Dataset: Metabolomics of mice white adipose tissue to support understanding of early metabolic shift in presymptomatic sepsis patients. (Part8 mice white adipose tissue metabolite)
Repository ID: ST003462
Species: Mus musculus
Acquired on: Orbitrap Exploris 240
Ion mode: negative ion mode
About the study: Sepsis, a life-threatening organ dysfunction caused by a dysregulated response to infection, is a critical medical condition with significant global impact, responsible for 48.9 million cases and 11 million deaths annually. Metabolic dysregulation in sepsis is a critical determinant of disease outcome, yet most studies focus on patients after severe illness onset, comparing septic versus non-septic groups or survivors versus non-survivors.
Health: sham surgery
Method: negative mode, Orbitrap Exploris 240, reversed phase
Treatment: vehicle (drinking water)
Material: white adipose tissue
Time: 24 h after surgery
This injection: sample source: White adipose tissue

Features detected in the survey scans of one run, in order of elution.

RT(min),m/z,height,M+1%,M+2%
4.62,281.036,9.3e4,-,-
4.62,359.031,9.1e4,-,-
4.62,390.933,8.6e4,-,-
4.62,445.943,5.8e4,-,-
4.62,407.898,5.6e4,-,-
4.65,293.885,1.1e5,-,-
4.65,228.846,8.2e4,-,-
4.65,119.908,3.3e4,-,-
4.66,197.808,1.1e5,-,-
4.66,133.907,1.1e5,-,-
4.66,195.811,1.0e5,-,-
4.66,283.856,7.4e4,-,-
4.66,157.863,4.5e4,-,-
4.66,203.844,3.9e4,-,-
4.69,259.816,3.6e4,-,-
4.71,188.002,6.8e4,-,-
4.72,199.887,2.7e4,-,-
4.73,159.869,5.9e4,-,-
4.73,210.885,5.0e4,-,-
4.74,316.801,4.9e4,-,-
4.74,599.717,3.0e4,-,-
4.78,255.822,1.0e5,-,-
4.79,257.819,9.3e4,-,-
4.79,298.070,3.1e4,-,-
4.83,177.845,2.9e4,-,-
4.84,165.844,7.9e4,-,-
4.84,199.805,6.4e4,-,-
4.84,216.870,3.3e4,-,-
4.86,229.902,4.5e4,-,-
4.88,123.902,1.3e5,-,-
4.88,218.868,2.8e4,-,-
4.89,98.907,4.1e4,-,-
4.89,408.789,3.6e4,-,-
4.90,484.789,5.3e4,-,-
4.90,349.836,3.2e4,-,-
4.91,262.858,2.9e4,-,-
4.91,420.789,2.6e4,-,-
4.92,133.907,9.4e4,-,-
4.95,157.899,4.2e4,-,-
4.96,213.873,1.2e5,-,-
4.96,148.879,1.0e5,-,-
4.96,279.906,6.1e4,-,-
4.96,232.859,3.7e4,-,-
4.97,230.843,6.7e4,-,-
4.97,119.907,5.3e4,-,-
4.97,171.879,4.9e4,-,-
4.99,298.835,3.7e4,-,-
5.02,305.870,3.0e4,-,-
5.05,303.050,1.1e5,-,-
5.05,427.915,1.1e5,-,-
5.05,429.912,9.1e4,-,-
5.05,335.061,7.6e4,-,-
5.05,414.945,6.5e4,-,-
5.05,395.932,6.3e4,-,-
5.05,389.943,2.9e4,-,-
5.05,431.909,2.6e4,-,-
5.06,256.955,1.1e5,-,-
5.06,360.071,1.0e5,-,-
5.06,512.929,7.0e4,-,-
5.09,240.855,4.1e4,-,-
5.10,227.905,5.5e4,-,-
5.10,237.933,5.4e4,-,-
5.11,293.885,1.0e5,-,-
5.13,247.962,4.1e4,-,-
5.13,556.719,4.1e4,-,-
5.13,155.897,3.1e4,-,-
5.15,275.880,5.7e4,-,-
5.15,346.056,4.7e4,-,-
5.16,324.835,2.6e4,-,-
5.17,277.877,2.8e4,-,-
5.19,451.791,2.6e4,-,-
5.20,267.848,4.8e4,-,-
5.20,232.859,3.2e4,-,-
5.20,275.906,3.1e4,-,-
5.22,133.907,1.1e5,-,-
5.22,285.909,4.7e4,-,-
5.22,185.884,4.1e4,-,-
5.22,466.793,4.0e4,-,-
5.23,335.862,5.5e4,-,-
5.23,223.840,3.5e4,-,-
5.24,231.871,1.0e5,-,-
5.24,246.965,4.2e4,-,-
5.24,349.837,3.7e4,-,-
5.25,252.916,8.4e4,-,-
5.26,238.875,1.4e5,-,-
5.26,197.808,1.2e5,-,-
5.26,123.878,1.1e5,-,-
5.26,228.846,9.4e4,-,-
5.26,195.811,8.3e4,-,-
5.26,283.856,8.1e4,-,-
5.26,165.844,7.5e4,-,-
5.26,242.888,7.3e4,-,-
5.26,157.899,7.2e4,-,-
5.26,240.872,5.6e4,-,-
5.26,285.853,5.2e4,-,-
5.26,119.907,5.0e4,-,-
5.26,265.890,5.0e4,-,-
5.26,157.863,3.6e4,-,-
5.26,115.921,3.1e4,-,-
5.28,213.873,9.4e4,-,-
